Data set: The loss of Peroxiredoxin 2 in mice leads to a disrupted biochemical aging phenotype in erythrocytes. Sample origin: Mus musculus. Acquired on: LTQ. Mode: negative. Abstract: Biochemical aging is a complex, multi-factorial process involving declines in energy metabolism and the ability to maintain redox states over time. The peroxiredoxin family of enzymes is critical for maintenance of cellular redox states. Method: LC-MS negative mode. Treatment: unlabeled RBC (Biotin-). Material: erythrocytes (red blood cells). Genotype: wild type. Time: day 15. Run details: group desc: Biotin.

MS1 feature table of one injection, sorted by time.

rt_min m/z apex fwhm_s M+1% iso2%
5.60 223.1 8.3e3 3 - -
5.60 743.3 7.7e3 1 - -
5.60 613.0 7.1e3 6 - -
5.60 618.0 7.0e3 2 - -
5.60 966.5 6.5e3 2 - -
5.60 925.9 5.4e3 3 - -
5.60 889.0 5.3e3 2 - -
5.60 430.1 4.7e3 5 - -
5.61 884.7 1.5e4 3 - -
5.61 326.4 1.4e4 2 - -
5.61 374.1 1.3e4 4 - -
5.61 152.2 1.2e4 12 - -
5.61 193.2 1.1e4 8 - -
5.61 612.5 1.1e4 4 - -
5.61 376.4 9.3e3 5 - -
5.61 765.9 8.2e3 4 - -
5.61 194.2 8.1e3 5 - -
5.61 287.5 7.6e3 2 - -
5.61 887.4 6.4e3 6 - -
5.61 192.2 6.3e3 5 - -
5.61 452.5 5.9e3 4 - -
5.61 455.7 5.5e3 3 - -
5.61 238.3 4.4e3 2 - -
5.61 749.4 3.5e3 4 - -
5.62 428.4 1.5e4 2 - -
5.62 393.1 1.5e4 3 - -
5.62 456.7 1.5e4 3 - -
5.62 670.2 1.2e4 2 - -
5.62 177.2 1.1e4 4 - -
5.62 861.4 1.1e4 3 - -
5.62 178.2 1.1e4 2 - -
5.62 291.4 9.9e3 3 - -
5.62 429.4 8.9e3 7 - -
5.62 878.5 8.8e3 4 68 -
5.62 631.7 8.8e3 4 - -
5.62 967.5 7.9e3 3 - -
5.62 584.2 7.9e3 4 - -
5.62 682.8 7.5e3 7 - -
5.62 688.6 7.5e3 6 - -
5.62 733.4 7.5e3 5 - -
5.62 203.1 7.2e3 10 - -
5.62 726.5 6.8e3 1 - -
5.62 598.4 5.6e3 4 - -
5.62 546.3 1.6e4 2 - -
5.62 574.5 1.5e4 3 - -
5.62 802.4 1.2e4 2 - -
5.62 354.4 1.2e4 5 - -
5.62 504.0 1.1e4 2 - -
5.62 883.6 1.1e4 5 - -
5.62 770.7 1.1e4 4 - -
5.62 859.0 1.1e4 4 - -
5.62 239.3 1.1e4 5 - -
5.62 342.8 9.2e3 4 - -
5.62 752.4 9.0e3 3 - -
5.62 596.4 5.6e3 2 - -
5.62 804.4 5.2e3 9 - -
5.63 938.2 1.4e4 2 - -
5.63 663.6 1.4e4 1 - -
5.63 244.2 1.3e4 8 - -
5.63 482.2 1.3e4 2 - -
5.63 338.3 1.1e4 6 - -
5.63 380.2 9.2e3 9 - -
5.63 512.9 5.7e3 4 - -
5.64 343.2 1.2e4 3 - -
5.64 477.2 1.2e4 3 - -
5.64 679.5 1.1e4 1 - -
5.64 413.1 9.9e3 2 - -
5.64 845.7 9.4e3 4 - -
5.64 513.4 7.6e3 2 - -
5.64 674.3 5.8e3 5 - -
5.64 389.5 5.3e3 8 - -
5.64 818.1 1.5e4 8 - -
5.64 687.8 1.4e4 2 - -
5.64 170.2 1.2e4 3 - -
5.64 497.9 1.0e4 2 - -
5.64 903.8 9.2e3 3 - -
5.64 425.4 8.6e3 2 - -
5.64 615.2 8.1e3 3 - -
5.64 771.8 7.9e3 3 - -
5.64 313.3 7.8e3 7 - -
5.64 851.4 7.1e3 3 - -
5.64 260.1 5.6e3 4 - -
5.64 692.8 5.5e3 5 - -
5.64 483.9 5.2e3 2 - -
5.64 816.6 4.2e3 4 - -
5.65 180.1 1.4e4 4 - -
5.65 303.4 1.3e4 34 - -
5.65 694.6 9.9e3 4 63 -
5.65 398.5 9.8e3 2 - -
5.65 237.3 9.3e3 8 - -
5.65 261.3 7.5e3 10 - -
5.65 651.7 7.5e3 4 - -
5.65 596.0 6.4e3 3 - -
5.65 682.3 5.0e3 4 - -
5.65 666.8 4.8e3 4 - -
5.65 849.0 4.5e3 5 - -
5.66 226.2 1.1e4 2 - -
5.66 877.4 9.2e3 5 - -
5.66 731.6 8.9e3 3 - -
5.66 773.7 6.1e3 3 - -
